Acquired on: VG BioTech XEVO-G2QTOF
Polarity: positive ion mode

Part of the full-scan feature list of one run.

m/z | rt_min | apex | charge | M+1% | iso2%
312.109 | 3.35 | 2.7e2 | - | - | -
369.112 | 3.35 | 4.2e2 | - | - | -
607.143 | 3.35 | 3.9e2 | - | - | -
405.158 | 3.35 | 2.8e2 | - | - | -
665.111 | 3.36 | 4.7e2 | - | - | -
141.961 | 3.36 | 3.6e2 | - | - | -
378.031 | 3.36 | 3.0e2 | - | - | -
635.161 | 3.36 | 2.7e2 | - | - | -
414.086 | 3.36 | 4.2e2 | - | - | -
487.059 | 3.36 | 3.9e2 | - | - | -
595.160 | 3.36 | 3.2e2 | - | - | -
800.208 | 3.36 | 5.2e2 | - | - | -
665.116 | 3.36 | 5.2e2 | 1 | 33 | -
325.122 | 3.36 | 3.1e2 | - | - | -
795.229 | 3.36 | 2.8e2 | 1 | 69 | -
608.152 | 3.36 | 6.4e2 | 2 | 48 | -
378.025 | 3.36 | 4.1e2 | - | - | -
369.119 | 3.36 | 4.6e2 | - | - | -
790.280 | 3.37 | 4.8e2 | - | - | -
393.135 | 3.37 | 4.0e2 | - | - | -
549.184 | 3.37 | 4.0e2 | - | - | -
147.044 | 3.37 | 3.7e2 | - | - | -
800.704 | 3.37 | 3.0e2 | 1 | 63 | -
415.094 | 3.37 | 2.9e2 | - | - | -
800.189 | 3.37 | 2.8e2 | - | - | -
325.114 | 3.37 | 5.6e2 | - | - | -
549.177 | 3.37 | 5.2e2 | 1 | 18 | -
427.086 | 3.37 | 3.7e2 | - | - | -
209.046 | 3.37 | 3.5e2 | - | - | -
418.170 | 3.37 | 4.1e2 | - | - | -
826.165 | 3.37 | 2.9e2 | - | - | -
800.721 | 3.37 | 2.9e2 | 2 | 87 | -
801.208 | 3.37 | 2.7e2 | - | - | -
608.169 | 3.37 | 2.9e2 | - | - | -
279.093 | 3.38 | 2.7e2 | - | - | -
426.086 | 3.38 | 6.1e2 | - | - | -
827.175 | 3.38 | 3.8e2 | - | - | -
757.225 | 3.38 | 4.7e2 | - | - | -
414.091 | 3.38 | 4.4e2 | - | - | -
595.170 | 3.38 | 3.4e2 | - | - | -
385.126 | 3.38 | 2.9e2 | - | - | -
415.086 | 3.38 | 4.5e2 | - | - | -
176.044 | 3.38 | 2.9e2 | - | - | -
757.205 | 3.39 | 3.4e2 | 1 | 29 | -
487.053 | 3.39 | 4.2e2 | - | - | -
209.045 | 3.39 | 2.7e2 | - | - | -
182.986 | 3.39 | 3.8e2 | - | - | -
418.170 | 3.39 | 3.2e2 | - | - | -
664.113 | 3.39 | 3.6e2 | - | - | -
308.111 | 3.40 | 3.2e2 | - | - | -
141.960 | 3.40 | 4.7e2 | - | - | -
419.695 | 3.41 | 4.6e2 | - | - | -
919.272 | 3.41 | 4.4e2 | - | - | -
217.109 | 3.41 | 2.7e2 | - | - | -
128.952 | 3.41 | 3.0e2 | - | - | -
356.119 | 3.42 | 3.9e2 | - | - | -
279.095 | 3.42 | 2.8e2 | - | - | -
225.151 | 3.42 | 5.6e2 | 1 | 24 | -
386.126 | 3.42 | 4.0e2 | - | - | -
123.117 | 3.43 | 4.0e2 | - | - | -
443.100 | 3.43 | 3.8e2 | - | - | -
440.041 | 3.43 | 2.7e2 | - | - | -
179.073 | 3.43 | 2.8e2 | - | - | -
186.956 | 3.43 | 6.3e2 | - | - | -
355.179 | 3.43 | 3.7e2 | - | - | -
225.148 | 3.43 | 5.5e2 | - | - | -
147.115 | 3.43 | 2.7e2 | - | - | -
158.004 | 3.43 | 4.1e2 | - | - | -
112.018 | 3.43 | 3.6e2 | - | - | -
741.223 | 3.44 | 2.9e2 | - | - | -
373.128 | 3.44 | 4.6e2 | - | - | -
355.184 | 3.44 | 3.4e2 | - | - | -
154.992 | 3.45 | 3.5e2 | - | - | -
182.987 | 3.45 | 3.7e2 | - | - | -
425.088 | 3.45 | 3.5e2 | - | - | -
355.116 | 3.45 | 3.3e2 | - | - | -
111.020 | 3.46 | 5.9e2 | - | - | -
199.989 | 3.46 | 2.9e2 | - | - | -
450.113 | 3.46 | 2.7e2 | - | - | -
128.950 | 3.46 | 3.1e2 | - | - | -
405.157 | 3.47 | 2.8e2 | - | - | -
158.001 | 3.47 | 4.4e2 | - | - | -
224.065 | 3.47 | 2.8e2 | - | - | -
369.116 | 3.48 | 3.0e2 | - | - | -
441.048 | 3.48 | 3.5e2 | - | - | -
193.131 | 3.48 | 2.9e2 | - | - | -
207.139 | 3.48 | 5.2e2 | - | - | -
175.038 | 3.48 | 4.2e2 | - | - | -
177.055 | 3.49 | 2.9e2 | - | - | -
386.117 | 3.49 | 3.5e2 | - | - | -
533.000 | 3.49 | 2.7e2 | - | - | -
440.039 | 3.50 | 5.1e2 | - | - | -
171.151 | 3.50 | 3.0e2 | - | - | -
219.060 | 3.50 | 4.3e2 | - | - | -
400.125 | 3.50 | 6.2e2 | - | - | -
186.955 | 3.50 | 4.1e2 | - | - | -
177.078 | 3.50 | 2.9e2 | - | - | -
161.080 | 3.51 | 3.5e2 | - | - | -
182.987 | 3.51 | 2.7e2 | - | - | -
207.139 | 3.51 | 3.4e2 | - | - | -
373.129 | 3.51 | 3.8e2 | - | - | -
158.003 | 3.51 | 3.2e2 | - | - | -
269.061 | 3.52 | 2.9e2 | - | - | -
343.117 | 3.52 | 2.9e2 | - | - | -
171.151 | 3.52 | 2.7e2 | - | - | -
355.120 | 3.52 | 5.5e2 | 1 | 23 | -
208.066 | 3.52 | 3.7e2 | - | - | -
177.055 | 3.52 | 3.0e2 | - | - | -
400.121 | 3.53 | 2.9e2 | - | - | -
186.959 | 3.53 | 4.5e2 | - | - | -
186.955 | 3.53 | 6.5e2 | - | - | -
141.960 | 3.53 | 3.7e2 | - | - | -
208.069 | 3.53 | 4.6e2 | - | - | -
432.266 | 3.54 | 5.9e2 | 1 | 14 | -
215.076 | 3.54 | 3.8e2 | - | - | -
191.034 | 3.54 | 3.8e2 | - | - | -
161.133 | 3.55 | 3.9e2 | - | - | -
433.114 | 3.55 | 3.6e2 | - | - | -
433.260 | 3.55 | 2.8e2 | - | - | -
1343.335 | 3.55 | 3.8e2 | 1 | 76 | -
149.096 | 3.55 | 6.2e2 | - | - | -
135.117 | 3.55 | 4.3e2 | - | - | -
441.124 | 3.55 | 3.6e2 | - | - | -
1343.356 | 3.55 | 4.2e2 | - | - | -
440.116 | 3.55 | 4.1e2 | - | - | -
128.950 | 3.56 | 2.8e2 | - | - | -
173.131 | 3.56 | 3.0e2 | - | - | -
163.113 | 3.56 | 5.6e2 | - | - | -
149.098 | 3.56 | 5.0e2 | - | - | -
191.142 | 3.56 | 6.4e2 | - | - | -
160.080 | 3.56 | 2.7e2 | - | - | -
182.986 | 3.57 | 3.6e2 | - | - | -
227.164 | 3.57 | 3.4e2 | - | - | -
158.005 | 3.58 | 4.2e2 | - | - | -
387.208 | 3.58 | 3.5e2 | - | - | -
425.160 | 3.58 | 5.6e2 | 1 | 21 | -
237.065 | 3.58 | 3.0e2 | - | - | -
141.959 | 3.59 | 3.6e2 | - | - | -
113.962 | 3.59 | 3.1e2 | - | - | -
225.076 | 3.59 | 3.0e2 | - | - | -
339.104 | 3.59 | 3.2e2 | - | - | -
757.240 | 3.59 | 2.9e2 | - | - | -
191.144 | 3.59 | 3.0e2 | - | - | -
425.164 | 3.60 | 4.0e2 | - | - | -
757.211 | 3.61 | 5.5e2 | - | - | -
112.019 | 3.61 | 2.8e2 | - | - | -
158.001 | 3.62 | 3.1e2 | - | - | -
741.204 | 3.63 | 2.7e2 | - | - | -
741.237 | 3.63 | 3.7e2 | - | - | -
705.218 | 3.63 | 3.2e2 | - | - | -
128.949 | 3.63 | 4.0e2 | - | - | -
182.985 | 3.63 | 3.4e2 | - | - | -
741.218 | 3.63 | 2.8e2 | - | - | -
355.122 | 3.64 | 5.4e2 | - | - | -
208.071 | 3.64 | 3.6e2 | - | - | -
353.111 | 3.64 | 2.8e2 | - | - | -
130.966 | 3.65 | 4.8e2 | - | - | -
335.161 | 3.65 | 5.3e2 | - | - | -
191.145 | 3.66 | 4.2e2 | - | - | -
154.990 | 3.67 | 3.3e2 | - | - | -
325.058 | 3.67 | 4.9e2 | - | - | -
633.125 | 3.67 | 4.3e2 | 1 | 39 | -
158.004 | 3.67 | 3.6e2 | - | - | -
325.050 | 3.68 | 3.3e2 | - | - | -
648.076 | 3.68 | 2.8e2 | - | - | -
111.022 | 3.70 | 3.6e2 | - | - | -
104.033 | 3.70 | 2.8e2 | - | - | -
160.077 | 3.70 | 2.9e2 | - | - | -
182.986 | 3.71 | 3.1e2 | - | - | -
173.101 | 3.71 | 3.0e2 | - | - | -
200.092 | 3.71 | 5.4e2 | - | - | -
237.192 | 3.71 | 2.7e2 | - | - | -
104.036 | 3.72 | 3.0e2 | - | - | -
218.107 | 3.72 | 4.4e2 | - | - | -
218.103 | 3.73 | 4.5e2 | - | - | -
162.055 | 3.73 | 4.7e2 | - | - | -
158.007 | 3.73 | 3.7e2 | - | - | -
626.183 | 3.74 | 5.4e2 | - | - | -
141.961 | 3.74 | 3.5e2 | - | - | -
443.303 | 3.74 | 4.1e2 | - | - | -
169.979 | 3.74 | 2.8e2 | - | - | -
199.989 | 3.75 | 3.9e2 | - | - | -
340.163 | 3.75 | 3.0e2 | - | - | -
463.123 | 3.76 | 3.1e2 | - | - | -
128.948 | 3.76 | 2.7e2 | - | - | -
207.141 | 3.76 | 3.2e2 | - | - | -
433.113 | 3.77 | 2.9e2 | - | - | -
159.965 | 3.77 | 3.0e2 | - | - | -
171.152 | 3.77 | 2.8e2 | - | - | -
127.039 | 3.77 | 5.6e2 | - | - | -
340.159 | 3.77 | 4.3e2 | - | - | -
141.958 | 3.77 | 4.2e2 | - | - | -
112.018 | 3.77 | 3.8e2 | - | - | -
113.964 | 3.77 | 3.3e2 | - | - | -
231.051 | 3.77 | 6.5e2 | - | - | -
361.086 | 3.77 | 4.8e2 | - | - | -
361.091 | 3.77 | 6.1e2 | - | - | -
353.175 | 3.77 | 3.4e2 | - | - | -
443.303 | 3.78 | 5.8e2 | - | - | -
353.169 | 3.78 | 5.6e2 | - | - | -
